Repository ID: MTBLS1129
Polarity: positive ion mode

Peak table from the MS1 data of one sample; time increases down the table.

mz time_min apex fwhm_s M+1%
269.647 6.32 1.6e4 4 -
289.177 6.32 1.5e4 4 -
498.089 6.32 1.4e4 3 -
557.801 6.32 1.3e4 3 52
797.478 6.32 1.2e4 3 85
754.989 6.32 1.1e4 2 84
374.188 6.32 1.0e4 4 38
565.783 6.32 1.0e4 3 -
502.345 6.32 1.0e4 4 42
534.788 6.32 9.2e3 3 29
351.201 6.32 8.3e3 3 66
260.159 6.32 7.4e3 2 -
289.675 6.32 5.7e3 3 58
291.617 6.32 4.6e3 4 -
664.243 6.32 4.4e3 5 -
521.636 6.32 4.1e3 3 68
481.309 6.32 3.6e3 3 -
485.774 6.32 3.5e3 3 -
796.973 6.32 3.1e3 2 -
314.030 6.32 3.1e3 3 -
269.160 6.32 1.1e4 3 -
620.690 6.32 7.5e3 3 -
641.363 6.32 6.1e3 4 43
444.365 6.32 4.2e3 2 -
296.055 6.32 3.9e3 3 -
319.608 6.32 3.6e3 4 44
564.770 6.32 3.4e3 3 -
298.144 6.32 3.1e3 4 -
997.668 6.32 3.0e3 3 62
603.410 6.33 1.1e4 4 -
240.099 6.33 5.4e3 4 -
761.583 6.33 5.0e3 34 -
321.181 6.33 4.3e3 4 -
618.246 6.33 6.0e3 4 -
619.264 6.33 5.9e3 4 -
559.384 6.34 1.5e4 4 -
402.356 6.34 1.2e4 3 -
604.435 6.34 9.2e3 4 -
528.319 6.34 9.1e3 3 54
576.655 6.34 1.2e4 3 -
435.302 6.35 7.5e3 5 -
237.002 6.35 3.4e3 3 -
272.666 6.35 3.2e3 3 -
560.411 6.35 1.4e4 4 30
553.312 6.35 8.4e3 4 -
299.165 6.35 6.6e3 3 -
606.309 6.35 4.6e3 3 29
435.810 6.35 3.7e3 4 -
532.619 6.36 1.2e4 2 -
365.134 6.36 9.9e3 5 23
437.203 6.36 8.3e3 3 -
488.583 6.36 6.7e3 3 -
555.293 6.36 3.2e3 7 -
516.385 6.37 1.9e4 3 26
509.286 6.37 7.5e3 4 32
465.260 6.37 6.3e3 4 26
704.576 6.37 4.2e3 28 -
546.363 6.37 3.7e3 3 -
255.140 6.38 4.2e3 3 -
139.017 6.38 3.6e3 36 -
449.501 6.38 3.6e3 3 -
428.333 6.38 2.2e4 4 24
384.309 6.38 9.8e3 3 25
356.280 6.38 5.3e3 4 -
315.179 6.38 5.2e3 4 -
405.468 6.38 4.4e3 3 -
227.127 6.38 3.4e3 2 -
271.154 6.39 9.7e3 4 22
337.274 6.39 8.2e3 5 24
160.985 6.39 3.9e3 8 -
377.207 6.39 3.6e3 5 28
317.206 6.39 1.9e4 3 18
473.265 6.39 9.1e3 4 -
547.235 6.39 6.3e3 5 25
531.267 6.39 6.0e3 5 26
231.907 6.39 4.3e3 3 -
277.216 6.40 5.8e3 3 -
272.933 6.40 5.4e3 5 -
229.139 6.40 3.7e3 3 -
463.260 6.40 3.6e3 4 38
435.285 6.41 4.0e3 3 -
229.142 6.41 3.7e3 2 -
165.046 6.41 3.3e3 12 -
184.003 6.42 8.1e3 5 -
232.927 6.42 4.5e3 40 -
126.990 6.42 3.8e3 8 -
284.330 6.43 1.2e4 3 22
125.087 6.43 4.5e3 3 -
622.445 6.43 3.4e3 12 -
787.600 6.43 3.2e3 14 -
316.229 6.43 5.2e3 4 -
518.258 6.44 1.8e4 3 -
480.530 6.44 1.0e4 2 -
462.296 6.45 1.9e4 4 22
339.288 6.45 1.7e4 4 26
279.096 6.45 1.0e4 3 -
260.133 6.45 7.2e3 3 -
372.348 6.45 6.5e3 3 24
520.805 6.45 5.4e3 2 -
251.645 6.45 4.7e3 3 -
498.230 6.46 3.9e3 7 -
810.604 6.46 3.8e3 3 -
322.630 6.46 2.0e4 5 35
289.658 6.46 1.5e4 3 -
520.313 6.46 9.9e3 5 -
478.277 6.46 7.7e3 2 -
323.138 6.46 6.5e3 3 -
522.883 6.47 2.0e4 2 -
623.296 6.47 1.2e4 4 32
456.219 6.47 1.2e4 4 -
314.642 6.47 8.0e3 5 45
590.330 6.47 6.3e3 4 40
239.636 6.47 6.2e3 4 -
725.555 6.47 6.1e3 5 -
441.313 6.47 6.0e3 3 -
282.652 6.47 5.4e3 4 -
528.364 6.47 5.3e3 3 30
612.319 6.47 4.0e3 4 42
645.278 6.47 3.9e3 3 44
290.640 6.47 3.5e3 3 -
629.315 6.47 1.9e4 3 25
417.236 6.47 6.6e3 4 26
524.007 6.47 5.6e3 2 -
331.126 6.47 5.3e3 4 -
331.622 6.47 5.0e3 5 -
644.261 6.47 4.8e3 3 -
247.630 6.47 4.6e3 5 -
510.286 6.47 4.2e3 3 53
518.773 6.47 4.2e3 4 -
364.264 6.47 3.9e3 2 -
240.099 6.47 3.7e3 5 -
913.535 6.47 3.6e3 3 50
808.582 6.47 3.5e3 6 -
435.224 6.47 3.5e3 2 -
271.650 6.47 3.4e3 4 -
629.310 6.48 1.8e4 4 25
457.271 6.48 1.2e4 3 50
474.228 6.48 8.3e3 4 -
477.247 6.48 8.1e3 4 -
257.601 6.48 6.9e3 3 -
420.284 6.48 6.4e3 4 -
782.570 6.48 6.4e3 4 -
177.958 6.48 5.9e3 3 -
997.584 6.48 5.1e3 1 50
491.314 6.48 5.0e3 3 88
251.149 6.48 4.0e3 3 -
451.215 6.48 3.9e3 3 -
230.638 6.48 3.8e3 3 -
552.320 6.48 3.6e3 4 -
508.285 6.48 3.5e3 3 -
266.284 6.48 1.7e4 4 21
279.092 6.48 1.0e4 55 -
506.275 6.48 6.6e3 4 -
539.240 6.48 6.2e3 4 23
521.327 6.48 3.7e3 3 46
479.210 6.48 3.5e3 2 -
251.652 6.48 3.4e3 2 -
478.789 6.48 3.3e3 3 -
260.658 6.49 1.5e4 3 -
364.257 6.49 3.7e3 1 -
507.285 6.49 3.2e3 4 -
451.208 6.49 3.9e3 4 -
234.040 6.49 3.5e3 12 -
304.298 6.49 3.2e3 4 -
480.566 6.50 8.0e3 3 -
564.298 6.50 6.4e3 4 31
530.325 6.50 5.1e3 3 43
198.939 6.51 1.3e4 1 -
188.919 6.51 1.2e4 1 -
338.343 6.51 1.1e4 2 -
101.950 6.51 1.0e4 1 -
231.909 6.51 9.4e3 10 -
280.098 6.51 8.9e3 2 -
151.033 6.51 7.8e3 11 -
316.068 6.51 5.1e3 1 -
77.038 6.51 4.3e3 1 -
177.111 6.51 3.9e3 2 -
100.110 6.51 3.4e3 2 -
301.628 6.52 3.9e3 3 -
516.387 6.52 3.5e3 11 -
462.298 6.52 6.8e3 3 -
363.320 6.53 6.0e3 4 30
572.368 6.53 1.4e4 4 33
300.991 6.53 8.4e3 5 19
255.942 6.53 7.2e3 9 -
518.255 6.54 5.0e3 3 27
301.139 6.54 6.8e3 5 -
234.037 6.54 3.2e3 2 -
406.274 6.55 1.3e4 3 19
259.150 6.55 3.7e3 3 -
399.178 6.55 9.0e3 3 -
125.084 6.55 5.0e3 14 -
272.666 6.55 3.9e3 3 -
342.335 6.56 1.3e4 3 -
231.904 6.56 3.4e3 3 -
411.093 6.56 1.8e4 3 32
255.945 6.56 6.9e3 9 -
326.377 6.57 6.6e3 3 29
165.045 6.57 3.5e3 31 -
282.903 6.57 3.3e3 3 -
709.490 6.58 3.3e3 8 25
317.206 6.59 3.5e3 3 -
440.409 6.61 1.8e4 3 31
184.002 6.61 8.1e3 31 -
482.236 6.62 5.3e3 4 -
243.644 6.62 3.9e3 3 -
358.367 6.62 2.0e4 3 25
464.534 6.62 1.4e4 3 -
441.204 6.62 3.2e3 6 -
502.260 6.63 1.5e4 4 21
443.243 6.63 3.1e3 3 -
217.104 6.63 5.1e3 10 -
292.300 6.63 4.9e3 4 -
270.605 6.63 4.0e3 3 -
530.359 6.63 3.9e3 3 -
354.289 6.64 3.0e3 2 -
506.358 6.64 2.2e4 4 23
780.515 6.64 5.7e3 4 -
570.351 6.64 4.8e3 3 31
368.351 6.65 1.5e4 3 38
293.662 6.65 9.8e3 4 31
787.604 6.65 3.9e3 13 -
231.904 6.65 3.4e3 3 -
468.308 6.65 1.5e4 3 21
343.284 6.65 4.4e3 10 -
261.127 6.65 3.6e3 3 -
471.333 6.66 3.3e3 11 -
375.249 6.66 1.7e4 3 18
736.483 6.67 7.5e3 4 39
788.617 6.67 4.3e3 42 -
126.989 6.67 3.6e3 28 -
274.656 6.67 1.1e4 4 10
255.945 6.68 6.4e3 5 -
282.903 6.68 3.0e3 5 -
360.365 6.69 4.8e3 3 -
360.361 6.69 4.9e3 3 25
692.459 6.70 6.7e3 4 34
330.248 6.70 3.1e3 5 -
350.325 6.70 2.1e4 4 19
349.294 6.70 1.5e4 4 -
343.222 6.70 5.9e3 3 -
261.130 6.70 3.6e3 3 -
151.095 6.71 7.2e3 3 -
394.349 6.71 4.6e3 4 32
272.936 6.71 4.2e3 4 -
389.219 6.71 4.2e3 4 20
722.503 6.72 3.9e3 5 -
472.359 6.72 3.6e3 9 -
482.230 6.72 3.5e3 8 -
228.233 6.72 1.0e4 3 -
678.477 6.72 5.2e3 5 50
464.536 6.72 3.8e3 3 -
437.190 6.72 3.4e3 14 -
228.229 6.73 1.0e4 4 -
252.136 6.73 4.0e3 4 -
648.433 6.73 5.7e3 5 38
245.635 6.74 4.5e3 3 -
255.942 6.74 6.0e3 8 -
474.296 6.74 4.2e3 4 -
236.999 6.74 3.2e3 21 -
494.358 6.75 5.8e3 3 27
634.450 6.75 7.1e3 5 35
272.933 6.75 4.6e3 17 -
400.270 6.75 3.5e3 7 -
725.547 6.76 3.8e3 4 -
604.406 6.76 5.2e3 4 -
590.425 6.77 8.4e3 5 34
239.962 6.78 5.5e3 2 -
810.595 6.78 4.8e3 21 46
546.399 6.78 7.5e3 5 -
218.151 6.78 3.3e3 9 -
185.113 6.79 6.4e3 58 -
125.083 6.79 6.2e3 15 -
349.274 6.79 4.3e3 4 -
400.276 6.79 3.8e3 2 -
490.331 6.79 1.0e4 4 28
394.270 6.80 5.3e3 3 28
507.328 6.80 4.7e3 4 -
560.380 6.80 4.2e3 3 -
536.371 6.81 3.9e3 5 -
502.373 6.81 5.2e3 6 29
463.300 6.82 5.2e3 5 -
644.376 6.82 4.3e3 5 29
360.361 6.83 1.4e4 3 25
419.277 6.83 6.3e3 5 27
239.966 6.83 5.3e3 5 -
437.195 6.83 3.7e3 11 -
788.619 6.83 5.1e3 4 -
430.387 6.84 8.6e3 3 26
375.250 6.84 6.0e3 6 18
234.040 6.84 4.7e3 21 -
474.295 6.84 4.7e3 4 33
516.361 6.84 4.1e3 4 -
313.271 6.84 4.0e3 7 -
516.353 6.85 4.2e3 3 -
245.635 6.85 4.0e3 4 -
722.518 6.85 4.0e3 4 46
117.958 6.85 3.5e3 131 -
324.289 6.86 1.2e4 4 22
346.270 6.86 1.2e4 3 -
370.270 6.86 1.2e4 3 -
669.413 6.86 4.1e3 9 -
362.237 6.86 4.0e3 12 -
348.289 6.87 5.5e3 3 -
762.589 6.87 3.3e3 4 -
504.306 6.88 1.1e4 4 -
229.139 6.88 4.7e3 27 -
705.588 6.88 4.5e3 6 -
260.638 6.88 9.0e3 3 -
520.270 6.88 5.3e3 3 -
477.224 6.88 4.2e3 4 -
783.569 6.88 3.2e3 14 -
197.916 6.89 3.1e3 44 -
454.385 6.89 3.8e3 3 -
472.357 6.90 3.8e3 10 -
104.106 6.90 2.2e4 4 5
546.353 6.90 2.0e4 3 24
608.326 6.90 4.5e3 4 39
505.224 6.90 3.3e3 9 -
281.662 6.91 1.8e4 4 28
115.963 6.91 8.0e3 157 13
608.319 6.91 4.5e3 4 38
762.602 6.91 3.1e3 4 -
428.337 6.91 3.7e3 2 -
312.361 6.92 4.6e3 4 -
428.329 6.94 3.4e3 1 -
217.104 6.94 6.2e3 13 -
400.377 6.94 4.8e3 2 26
239.966 6.95 4.6e3 7 -
478.327 6.95 5.9e3 19 -
217.101 6.96 6.3e3 3 -
182.961 6.96 3.4e3 30 -
186.980 6.96 3.0e3 30 -
471.329 6.97 3.1e3 19 -
225.911 6.97 9.6e3 58 15
309.202 6.97 9.4e3 3 19
399.769 6.97 8.3e3 55 45
255.942 6.97 4.5e3 4 -
297.239 6.97 3.4e3 5 -
124.959 6.98 3.3e3 36 -
125.083 6.98 7.4e3 19 -
337.104 6.98 4.3e3 70 -
343.786 6.99 3.3e3 12 -
441.187 7.00 1.0e4 4 22
628.382 7.00 7.0e3 5 36
425.426 7.00 5.1e3 2 -
198.939 7.01 1.4e4 1 -
101.949 7.01 1.3e4 3 -
231.908 7.01 9.2e3 2 -
280.096 7.01 7.0e3 2 -
255.946 7.01 6.6e3 2 -
151.034 7.01 6.4e3 17 -
77.038 7.01 5.7e3 2 -
100.111 7.01 4.6e3 2 -
448.289 7.02 1.0e4 3 -
727.566 7.02 4.7e3 6 41
403.229 7.02 4.3e3 4 -
550.387 7.02 3.7e3 3 -
329.158 7.02 3.5e3 4 -
538.245 7.02 1.3e4 4 26
421.270 7.02 1.2e4 41 23
566.276 7.02 1.1e4 4 38
518.255 7.02 8.3e3 5 -
443.251 7.02 6.2e3 26 -
588.257 7.02 4.6e3 4 -
832.585 7.02 4.3e3 5 -
583.266 7.02 4.1e3 4 -
806.561 7.02 3.8e3 8 34
867.542 7.02 3.8e3 5 52
270.144 7.02 3.7e3 5 -
302.614 7.02 3.5e3 4 -
383.278 7.02 3.1e3 7 -
768.580 7.02 3.0e3 5 -
501.298 7.03 1.8e4 3 46
482.838 7.03 9.0e3 2 40
500.243 7.03 5.8e3 4 -
290.144 7.03 3.6e3 4 -
762.588 7.03 3.6e3 6 -
605.253 7.03 3.1e3 3 -
461.264 7.03 1.2e4 4 25
310.309 7.03 1.1e4 4 23
261.650 7.03 5.7e3 4 -
963.638 7.03 3.3e3 2 55
541.290 7.04 4.2e3 3 61
290.138 7.04 4.2e3 4 -
370.367 7.04 3.8e3 3 -
531.309 7.04 3.6e3 3 60
514.334 7.04 6.4e3 3 60
647.290 7.04 6.0e3 3 -
514.829 7.04 3.7e3 3 -
646.279 7.05 1.2e4 3 -
546.777 7.05 7.6e3 2 -
530.379 7.05 6.1e3 3 -
177.956 7.05 3.4e3 6 -
631.329 7.05 1.9e4 4 28
526.023 7.05 1.2e4 2 -
625.312 7.05 1.1e4 3 -
468.441 7.05 8.6e3 3 31
303.192 7.05 4.7e3 3 49
552.331 7.05 4.3e3 3 56
